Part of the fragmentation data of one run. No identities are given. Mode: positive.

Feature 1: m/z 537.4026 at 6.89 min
537.3953 (1.00); 287.1881 (0.09); 205.1971 (0.05); 260.1748 (0.05); 288.1852 (0.05); 159.0607 (0.05); 369.2118 (0.05); 534.3218 (0.04); 286.1857 (0.04); 343.7627 (0.04); 533.3498 (0.04); 371.2108 (0.03); 443.4489 (0.03); 535.4328 (0.03)

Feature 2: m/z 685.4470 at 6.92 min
685.4400 (1.00); 610.4053 (0.01); 439.2063 (0.01); 496.2769 (0.01); 606.5061 (0.01); 440.2200 (0.01); 553.3394 (0.01); 497.2816 (0.01); 552.3279 (0.01); 609.4096 (0.01); 593.7493 (0.01); 441.1855 (0.01); 311.3128 (0.01)

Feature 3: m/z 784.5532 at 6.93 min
122.0893 (1.00); 123.0901 (0.15); 120.0585 (0.11); 118.0761 (0.10); 553.3347 (0.08); 552.3193 (0.08); 664.4637 (0.07); 495.2658 (0.07); 124.0871 (0.07); 384.1318 (0.07); 117.1014 (0.06); 551.3275 (0.06); 626.5096 (0.06); 607.4020 (0.05); 608.4314 (0.05); 271.1861 (0.05)

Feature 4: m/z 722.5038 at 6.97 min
685.4390 (1.00); 683.2322 (0.46); 551.3312 (0.25); 495.2659 (0.19); 607.3925 (0.16); 684.2411 (0.13); 333.0246 (0.11); 608.3892 (0.11); 439.2027 (0.10); 667.2000 (0.08); 319.1490 (0.07); 496.2733 (0.07); 552.3084 (0.06); 663.4559 (0.06); 685.2288 (0.06); 686.4336 (0.06); 433.1334 (0.06); 438.0724 (0.05)

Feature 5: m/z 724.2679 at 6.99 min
685.4380 (1.00); 686.4377 (0.27); 683.2308 (0.14); 495.2676 (0.09); 551.3366 (0.07); 685.2323 (0.07); 607.3943 (0.05); 684.2365 (0.03); 496.2705 (0.03); 687.4424 (0.02); 403.1030 (0.02); 608.3990 (0.02); 667.1988 (0.02); 663.4490 (0.02); 439.2162 (0.02); 552.3398 (0.02); 440.2054 (0.02); 686.2341 (0.02)

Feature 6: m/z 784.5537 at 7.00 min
122.0896 (1.00); 123.0898 (0.14); 393.2931 (0.12); 124.0854 (0.09); 663.4458 (0.07); 272.1633 (0.06); 301.1408 (0.06); 439.2066 (0.06); 664.4312 (0.06); 532.4846 (0.05); 198.9912 (0.05); 413.2725 (0.04); 414.2708 (0.04); 607.3750 (0.04); 383.1399 (0.04); 551.3599 (0.03); 394.3030 (0.03)

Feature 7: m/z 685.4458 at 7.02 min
685.4368 (1.00); 643.2977 (0.05); 496.2635 (0.01); 497.2692 (0.01); 645.2916 (0.01); 608.3717 (0.01); 327.0751 (0.01); 495.2690 (0.01); 218.1518 (0.01); 302.1696 (0.01); 552.3391 (0.01); 586.1468 (0.01); 353.3908 (0.01); 644.2972 (0.01); 609.3909 (0.01); 666.4684 (0.01); 377.0681 (0.01); 637.6776 (0.01)

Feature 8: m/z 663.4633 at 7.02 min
495.2669 (1.00); 551.3265 (0.71); 439.2039 (0.46); 383.1404 (0.24); 607.3911 (0.20); 496.2698 (0.18); 552.3288 (0.17); 440.2071 (0.14); 608.3976 (0.07); 327.0777 (0.06); 497.2672 (0.06); 384.1383 (0.06); 663.4576 (0.03); 307.1051 (0.03); 328.0848 (0.02); 553.3345 (0.02); 363.1642 (0.02); 609.3947 (0.02)

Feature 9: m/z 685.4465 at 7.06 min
496.2666 (1.00); 552.3416 (0.79); 609.4003 (0.78); 497.2767 (0.61); 661.6692 (0.52); 384.1543 (0.42); 386.3687 (0.36); 439.1963 (0.36); 672.3196 (0.36); 576.4626 (0.35); 608.4088 (0.33); 644.3021 (0.30); 441.0354 (0.28); 495.3518 (0.27)

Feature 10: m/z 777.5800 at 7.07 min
777.5764 (1.00); 440.2059 (0.11); 108.0857 (0.09); 168.9947 (0.09); 219.1687 (0.08); 437.3087 (0.08); 116.1065 (0.05); 665.4784 (0.05)

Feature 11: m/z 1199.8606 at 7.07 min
537.3945 (1.00); 538.3979 (0.37); 685.4328 (0.15); 686.4407 (0.07); 539.3920 (0.06); 540.3954 (0.02); 687.4323 (0.01)

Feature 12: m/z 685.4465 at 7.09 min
553.3163 (1.00); 441.2055 (0.77); 497.2714 (0.75); 383.1364 (0.69); 617.9510 (0.64); 496.2667 (0.59); 552.3294 (0.58); 681.8254 (0.55); 589.2647 (0.50); 609.3854 (0.48); 328.4084 (0.47)

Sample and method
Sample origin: Pseudomonas aeruginosa
Acquired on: microTOF LC
Study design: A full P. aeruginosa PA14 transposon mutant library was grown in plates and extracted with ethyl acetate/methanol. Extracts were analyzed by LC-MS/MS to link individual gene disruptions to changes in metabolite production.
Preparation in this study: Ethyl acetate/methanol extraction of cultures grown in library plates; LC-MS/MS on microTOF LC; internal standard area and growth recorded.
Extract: ethyl acetate/methanol
Strain: PA14
Genotype: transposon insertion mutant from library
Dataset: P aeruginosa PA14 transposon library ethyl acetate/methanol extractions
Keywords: proteomics
